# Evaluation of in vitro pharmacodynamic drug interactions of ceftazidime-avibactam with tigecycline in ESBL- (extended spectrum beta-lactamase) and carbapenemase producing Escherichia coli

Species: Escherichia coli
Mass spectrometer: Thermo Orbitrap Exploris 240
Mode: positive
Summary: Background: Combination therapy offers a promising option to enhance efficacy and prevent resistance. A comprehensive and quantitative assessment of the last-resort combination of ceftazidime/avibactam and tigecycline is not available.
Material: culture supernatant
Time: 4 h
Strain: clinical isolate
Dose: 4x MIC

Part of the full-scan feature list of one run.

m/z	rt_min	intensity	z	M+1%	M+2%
644.0021	8.65	2.9e4	-	-	-
74.0599	8.67	6.0e5	-	-	-
121.0646	8.67	8.4e4	-	-	-
277.2142	8.67	4.5e4	-	-	-
173.0741	8.67	4.0e4	-	-	-
344.2273	8.67	3.1e4	-	-	-
236.1391	8.67	2.9e4	-	-	-
486.8218	8.67	2.9e4	-	-	-
181.0970	8.68	1.1e5	-	-	-
253.1544	8.68	3.8e4	-	-	-
292.1370	8.68	3.4e4	-	-	-
188.0704	8.68	3.4e4	-	-	-
684.2017	8.68	3.1e4	-	-	-
622.0203	8.68	3.0e4	-	-	-
106.0497	8.70	1.4e5	-	-	-
151.0864	8.70	3.5e4	-	-	-
162.0760	8.71	3.9e4	-	-	-
494.8112	8.71	3.8e4	-	-	-
298.0555	8.71	3.6e4	-	-	-
279.0930	8.71	2.9e4	-	-	-
426.0864	8.71	2.9e4	-	-	-
84.0806	8.73	2.5e5	-	-	-
116.0898	8.73	3.4e4	-	-	-
167.0813	8.73	3.3e4	-	-	-
81.0446	8.73	3.3e4	-	-	-
496.4202	8.73	3.2e4	-	-	-
296.1339	8.74	4.8e4	-	-	-
629.0468	8.74	4.2e4	-	-	-
184.1330	8.74	3.6e4	-	-	-
179.0926	8.74	3.0e4	-	-	-
269.1606	8.76	7.8e5	1	12	-
493.1240	8.76	2.1e5	-	-	-
537.5347	8.76	1.1e5	-	-	-
237.0903	8.76	5.4e4	-	-	-
139.1228	8.76	3.6e4	-	-	-
283.1751	8.76	3.6e4	-	-	-
582.5925	8.76	3.1e4	-	-	-
193.0898	8.76	2.9e4	-	-	-
74.0963	8.78	3.3e5	-	-	-
106.0497	8.78	1.4e5	-	-	-
509.0979	8.78	7.9e4	-	-	-
76.0755	8.78	6.1e4	-	-	-
374.1783	8.78	4.2e4	-	-	-
260.0763	8.78	3.1e4	-	-	-
113.1072	8.78	3.1e4	-	-	-
222.1235	8.78	3.0e4	-	-	-
186.1236	8.78	2.8e4	-	-	-
129.5941	8.78	2.8e4	-	-	-
144.0653	8.79	1.8e5	-	-	-
169.0721	8.79	3.5e4	-	-	-
357.2129	8.79	3.3e4	-	-	-
139.0500	8.79	3.1e4	-	-	-
242.0658	8.81	6.1e4	-	-	-
159.0762	8.81	4.0e4	-	-	-
68.0493	8.81	3.9e4	-	-	-
226.1800	8.81	2.9e4	-	-	-
256.1767	8.81	2.8e4	-	-	-
240.0501	8.82	4.1e5	-	-	-
192.0865	8.82	3.1e5	-	-	-
306.0816	8.82	1.1e5	-	-	-
512.4150	8.82	3.6e4	-	-	-
221.1031	8.82	3.0e4	-	-	-
75.0996	8.82	2.9e4	-	-	-
74.0599	8.84	5.7e5	-	-	-
247.1286	8.84	2.0e5	-	-	-
188.0916	8.84	4.6e4	-	-	-
132.1050	8.84	3.9e4	-	-	-
152.1180	8.84	3.0e4	-	-	-
84.0806	8.85	2.8e5	1	12	-
204.0865	8.85	3.9e4	-	-	-
222.0759	8.85	3.8e4	-	-	-
273.1267	8.85	3.4e4	-	-	-
117.0675	8.87	8.6e4	-	-	-
247.1111	8.87	7.3e4	-	-	-
74.0963	8.88	3.5e5	-	-	-
314.2071	8.88	4.5e4	-	-	-
104.0705	8.90	9.5e5	-	-	-
132.0766	8.90	7.1e5	-	-	-
120.0654	8.91	1.3e6	-	-	-
205.1181	8.91	3.0e5	-	-	-
84.0806	8.91	2.6e5	-	-	-
184.9854	8.91	1.6e5	-	-	-
228.1956	8.91	5.0e4	-	-	-
282.1446	8.91	2.9e4	-	-	-
283.1262	8.93	8.8e4	-	-	-
109.0759	8.93	3.5e4	-	-	-
244.1403	8.94	3.8e5	1	11	-
245.0918	8.94	5.2e4	-	-	-
132.0654	8.96	1.0e6	-	-	-
176.0916	8.96	3.2e5	-	-	-
565.5659	8.96	7.8e4	-	-	-
241.0535	8.96	5.7e4	-	-	-
312.0711	8.96	4.6e4	-	-	-
134.1060	8.96	3.0e4	-	-	-
174.0759	8.96	2.9e4	-	-	-
259.0923	8.98	4.6e5	-	-	-
131.1177	8.98	4.4e5	-	-	-
396.7522	8.98	4.4e4	-	-	-
283.1750	8.98	4.2e4	-	-	-
266.1052	8.98	3.7e4	-	-	-
225.1596	8.98	3.2e4	-	-	-
219.0763	8.98	3.1e4	-	-	-
104.0527	8.99	2.6e5	-	-	-
210.1236	8.99	6.2e4	-	-	-
708.5104	8.99	4.3e4	-	-	-
183.0915	8.99	3.1e4	-	-	-
133.0316	9.01	4.9e5	-	-	-
84.0806	9.01	2.7e5	-	-	-
106.0497	9.01	1.5e5	-	-	-
277.0850	9.01	6.8e4	-	-	-
263.1424	9.01	4.4e4	-	-	-
664.4559	9.01	3.1e4	-	-	-
117.0675	9.02	7.9e4	-	-	-
266.1612	9.02	4.2e4	-	-	-
116.0898	9.02	4.0e4	-	-	-
105.0697	9.04	1.3e5	-	-	-
261.0902	9.04	7.4e4	-	-	-
116.0539	9.04	5.1e4	-	-	-
220.1332	9.04	3.0e4	-	-	-
236.1392	9.04	2.8e4	-	-	-
359.2650	9.05	3.0e5	1	23	-
291.0973	9.05	1.2e5	-	-	-
489.2551	9.05	6.5e4	-	-	-
438.3785	9.05	5.7e4	-	-	-
784.5259	9.05	5.3e4	-	-	-
512.4151	9.05	3.6e4	-	-	-
283.1649	9.05	3.5e4	-	-	-
175.0864	9.05	3.3e4	-	-	-
284.1966	9.05	3.1e4	-	-	-
148.0774	9.07	1.3e5	-	-	-
253.1181	9.07	1.3e5	-	-	-
344.1813	9.07	9.9e4	-	-	-
461.0713	9.07	9.4e4	-	-	-
680.1119	9.07	9.4e4	-	-	-
581.0204	9.07	6.9e4	-	-	-
116.0876	9.07	5.7e4	-	-	-
363.1042	9.07	5.5e4	-	-	-
308.0666	9.07	4.9e4	-	-	-
477.0453	9.07	4.7e4	-	-	-
596.9943	9.07	4.0e4	-	-	-
810.1324	9.07	3.8e4	-	-	-
156.1129	9.07	3.5e4	-	-	-
175.1188	9.07	3.0e4	-	-	-
239.1137	9.07	2.9e4	-	-	-
123.0843	9.08	1.3e6	1	12	-
303.2137	9.08	2.8e5	1	16	-
144.0630	9.08	2.3e5	-	-	-
289.1425	9.08	1.9e5	-	-	-
560.1631	9.08	9.6e4	-	-	-
341.1221	9.08	8.9e4	-	-	-
228.4177	9.08	7.5e4	-	-	-
471.1422	9.08	5.9e4	-	-	-
251.1409	9.08	5.5e4	-	-	-
179.0926	9.08	4.7e4	-	-	-
247.1650	9.08	3.2e4	-	-	-
307.1649	9.08	3.0e4	-	-	-
129.0657	9.10	2.2e5	-	-	-
690.1826	9.10	4.9e4	-	-	-
341.2067	9.10	4.6e4	-	-	-
75.0633	9.10	4.0e4	-	-	-
338.2071	9.10	3.5e4	-	-	-
360.3622	9.10	3.0e4	-	-	-
102.0548	9.11	7.1e5	1	5	-
97.0759	9.11	9.7e4	-	-	-
197.0919	9.11	9.3e4	-	-	-
362.1918	9.11	6.5e4	-	-	-
243.0973	9.13	3.5e4	-	-	-
106.0683	9.13	3.0e4	-	-	-
480.3526	9.13	2.9e4	-	-	-
74.0599	9.15	8.3e5	-	-	-
538.5381	9.15	4.4e4	-	-	-
424.3629	9.15	3.6e4	-	-	-
74.0963	9.16	3.0e5	-	-	-
116.0677	9.16	1.5e5	-	-	-
484.7793	9.16	4.8e4	-	-	-
131.0490	9.16	4.1e4	-	-	-
255.1530	9.16	2.9e4	-	-	-
98.0599	9.18	1.4e5	-	-	-
470.8113	9.18	4.0e4	-	-	-
238.1548	9.18	3.4e4	-	-	-
194.1285	9.18	2.9e4	-	-	-
132.0653	9.19	1.2e6	-	-	-
240.0501	9.19	3.4e5	1	16	-
144.0653	9.19	1.8e5	-	-	-
217.1293	9.19	1.3e5	-	-	-
283.1261	9.19	1.0e5	-	-	-
134.0710	9.19	9.8e4	-	-	-
381.8737	9.19	8.1e4	-	-	-
494.8109	9.19	6.1e4	-	-	-
184.0715	9.19	3.9e4	-	-	-
182.1174	9.19	3.8e4	-	-	-
212.1062	9.21	3.2e4	-	-	-
133.0316	9.22	4.9e5	-	-	-
147.1127	9.22	4.1e5	-	-	-
106.0497	9.22	1.5e5	-	-	-
265.1214	9.22	8.1e4	-	-	-
285.2169	9.22	3.0e4	-	-	-
195.1227	9.24	7.3e4	-	-	-
159.0762	9.24	6.4e4	-	-	-
312.0711	9.24	4.6e4	-	-	-
475.2389	9.24	3.4e4	-	-	-
219.0762	9.24	3.0e4	-	-	-
133.1051	9.25	3.3e5	-	-	-
212.1109	9.25	3.2e4	-	-	-
117.0765	9.27	3.3e4	-	-	-
629.0469	9.28	3.6e4	-	-	-
218.1497	9.28	3.2e4	-	-	-
230.1134	9.30	3.2e5	-	-	-
158.9123	9.30	6.7e4	-	-	-
711.0397	9.30	3.1e4	-	-	-
285.1442	9.30	3.1e4	-	-	-
132.0653	9.31	1.1e6	-	-	-
398.8108	9.31	4.2e4	-	-	-
84.0806	9.33	2.5e5	-	-	-
144.0653	9.33	1.9e5	-	-	-
122.0838	9.33	7.7e4	-	-	-
151.0864	9.33	3.3e4	-	-	-
115.0865	9.35	4.2e5	1	10	-
366.2132	9.35	1.2e5	-	-	-
116.0875	9.35	5.5e4	-	-	-
263.1423	9.35	3.7e4	-	-	-
183.0915	9.35	2.9e4	-	-	-
134.0711	9.36	1.9e5	-	-	-
386.8290	9.36	5.7e4	-	-	-
96.0442	9.36	2.8e4	-	-	-
106.0497	9.38	1.4e5	-	-	-
182.0922	9.38	1.3e5	-	-	-
366.1692	9.38	5.6e4	-	-	-
245.0917	9.38	5.1e4	-	-	-
222.1123	9.38	3.4e4	-	-	-
74.0784	9.38	2.9e4	-	-	-
146.0810	9.39	3.4e5	-	-	-
180.0766	9.39	1.3e5	-	-	-
387.2710	9.39	5.6e4	-	-	-
170.1286	9.39	3.4e4	-	-	-
71.0683	9.41	1.4e5	-	-	-
271.2014	9.41	3.4e4	-	-	-
249.0980	9.41	2.9e4	-	-	-
267.1085	9.42	3.1e5	1	13	-
134.0710	9.42	1.9e5	-	-	-
216.1340	9.42	1.6e5	-	-	-
221.1031	9.42	3.5e4	-	-	-
225.1595	9.42	2.9e4	-	-	-
140.0704	9.44	5.0e4	-	-	-
186.9808	9.44	3.6e4	-	-	-
286.1507	9.45	8.0e5	1	17	-
230.1133	9.45	3.5e5	1	10	-
166.0531	9.45	3.0e5	-	-	-
188.0915	9.45	8.4e4	-	-	-
256.1767	9.45	3.3e4	-	-	-
148.0773	9.47	5.5e4	-	-	-
148.0425	9.47	4.1e4	-	-	-
451.2658	9.47	3.2e4	-	-	-
356.2541	9.47	3.2e4	-	-	-
285.2169	9.47	2.8e4	-	-	-
173.0919	9.48	7.7e5	1	6	-
61.0105	9.48	3.8e4	-	-	-
132.1049	9.48	3.5e4	-	-	-
582.5924	9.48	3.4e4	-	-	-
220.1332	9.48	3.2e4	-	-	-
253.1180	9.48	3.0e4	-	-	-
74.0599	9.50	6.0e5	-	-	-
74.0963	9.50	3.2e5	-	-	-
84.0806	9.50	2.7e5	-	-	-
273.1384	9.50	5.0e4	-	-	-
255.1531	9.50	3.1e4	-	-	-
229.1181	9.51	3.8e5	1	11	-
117.0675	9.51	7.9e4	-	-	-
397.2548	9.51	3.0e4	-	-	-
247.1286	9.53	9.7e4	-	-	-
222.0759	9.53	9.4e4	-	-	-
141.0657	9.53	2.8e4	-	-	-
106.0497	9.55	1.6e5	-	-	-
154.0861	9.55	1.3e5	-	-	-
261.0902	9.55	4.0e4	-	-	-
266.1575	9.55	3.0e4	-	-	-
101.0708	9.55	2.9e4	-	-	-
114.1276	9.55	2.9e4	-	-	-
252.1439	9.56	5.5e4	-	-	-
292.1734	9.56	4.2e4	-	-	-
121.0646	9.58	8.3e4	-	-	-
148.0868	9.58	4.3e4	-	-	-
132.0986	9.58	3.8e4	-	-	-
424.3627	9.58	3.3e4	-	-	-
122.0707	9.58	3.2e4	-	-	-
134.0710	9.59	1.5e5	-	-	-
244.1289	9.59	5.8e4	-	-	-
132.1047	9.59	3.8e4	-	-	-
167.0814	9.59	3.7e4	-	-	-
266.1613	9.59	3.1e4	-	-	-
278.8615	9.61	8.9e4	-	-	-
122.0997	9.61	3.4e4	-	-	-
98.0599	9.64	1.4e5	-	-	-
106.0497	9.64	1.4e5	-	-	-
226.1799	9.64	3.1e4	-	-	-
239.1137	9.64	3.1e4	-	-	-
74.0600	9.67	5.4e5	-	-	-
279.1006	9.67	2.5e5	-	-	-
295.0955	9.67	9.8e4	-	-	-
74.0963	9.68	3.2e5	1	6	-
263.1058	9.68	2.4e5	-	-	-
142.9384	9.68	1.9e5	-	-	-
277.0849	9.68	3.5e4	-	-	-
132.0653	9.70	1.1e6	-	-	-
227.6547	9.70	2.0e5	2	24	-
262.8876	9.70	1.2e5	-	-	-
159.1207	9.70	4.2e4	-	-	-
116.0898	9.70	3.8e4	-	-	-
684.2018	9.70	3.2e4	-	-	-
454.3020	9.72	1.0e5	-	-	-
146.0269	9.72	5.6e4	-	-	-
90.0548	9.73	1.0e6	-	-	-
106.0497	9.73	1.6e5	-	-	-
116.0731	9.73	1.4e5	-	-	-
195.1227	9.73	8.2e4	-	-	-
154.0974	9.73	3.3e4	-	-	-
258.1446	9.75	3.3e5	1	11	-
132.1045	9.75	6.7e4	-	-	-
120.0806	9.76	1.0e6	-	-	-
203.1137	9.76	5.0e4	-	-	-
134.0711	9.78	1.6e5	-	-	-
117.0675	9.78	6.2e4	-	-	-
225.0868	9.78	6.0e4	-	-	-
247.1650	9.78	2.8e4	-	-	-
213.0869	9.79	6.7e4	-	-	-
381.1767	9.81	5.1e4	-	-	-
566.5693	9.81	3.8e4	-	-	-
556.4414	9.81	3.0e4	-	-	-
184.9854	9.82	1.9e5	-	-	-
186.9809	9.82	1.0e5	-	-	-
370.2084	9.82	5.7e4	-	-	-
236.9472	9.82	4.8e4	-	-	-
306.3062	9.82	4.6e4	-	-	-
424.3628	9.82	3.3e4	-	-	-
387.2712	9.84	2.1e5	1	19	-
98.0599	9.84	1.5e5	-	-	-
708.5106	9.84	5.9e4	-	-	-
288.2029	9.84	4.1e4	-	-	-
222.1236	9.84	3.3e4	-	-	-
193.1314	9.85	1.7e5	2	29	-
385.2556	9.85	1.4e5	-	-	-
340.1976	9.85	4.4e4	-	-	-
283.1649	9.85	3.1e4	-	-	-
360.3621	9.87	3.0e4	-	-	-
134.0711	9.90	1.7e5	-	-	-
106.0497	9.90	1.5e5	-	-	-
382.8369	9.90	4.4e4	-	-	-
132.0980	9.90	3.3e4	-	-	-
240.1421	9.90	3.0e4	-	-	-
359.2649	9.92	8.4e4	-	-	-
125.1071	9.92	3.6e4	-	-	-
122.0824	9.93	1.8e5	-	-	-
332.2289	9.93	8.5e4	-	-	-
134.1062	9.93	4.3e4	-	-	-
314.2072	9.93	3.9e4	-	-	-
236.1279	9.93	2.9e4	-	-	-
197.1647	9.95	3.9e4	-	-	-
194.0922	9.95	3.8e4	-	-	-
233.1131	9.95	3.3e4	-	-	-
170.0811	9.95	3.3e4	-	-	-
118.0771	9.95	3.0e4	-	-	-
286.1508	9.96	5.6e5	1	17	-
269.1607	9.98	6.3e5	1	12	-
70.0657	9.98	6.3e4	-	-	-
161.0919	9.98	5.3e4	-	-	-
371.2398	9.98	3.9e4	-	-	-
396.7524	9.98	3.9e4	-	-	-
221.1032	9.98	3.1e4	-	-	-
96.0443	9.98	3.0e4	-	-	-
348.1762	9.99	4.3e4	-	-	-
84.0806	10.01	2.8e5	-	-	-
85.0759	10.01	3.4e4	-	-	-
470.8113	10.02	4.2e4	-	-	-
184.1330	10.02	3.3e4	-	-	-
423.2600	10.02	3.0e4	-	-	-
132.0654	10.04	1.1e6	-	-	-
167.0895	10.04	3.6e5	1	8	-
294.8354	10.04	3.0e4	-	-	-
269.1110	10.05	7.8e4	-	-	-
247.1287	10.07	1.2e6	1	11	-
344.2276	10.07	3.0e4	-	-	-
117.0675	10.12	8.0e4	-	-	-
218.1497	10.12	3.0e4	-	-	-
255.1450	10.13	1.3e5	-	-	-
664.4564	10.13	3.1e4	-	-	-
122.0710	10.13	2.8e4	-	-	-
360.3622	10.16	2.8e4	-	-	-
357.2493	10.18	2.8e5	1	19	-
261.1269	10.18	3.2e4	-	-	-
297.1896	10.18	2.9e4	-	-	-
266.1575	10.18	2.9e4	-	-	-
132.0653	10.19	1.1e6	-	-	-
106.0497	10.19	1.5e5	-	-	-
203.1025	10.19	9.0e4	-	-	-
196.1079	10.19	4.0e4	-	-	-
244.1735	10.19	3.7e4	-	-	-
122.0626	10.19	3.1e4	-	-	-
114.1276	10.19	3.1e4	-	-	-
74.0599	10.21	5.8e5	-	-	-
74.0963	10.21	3.2e5	-	-	-
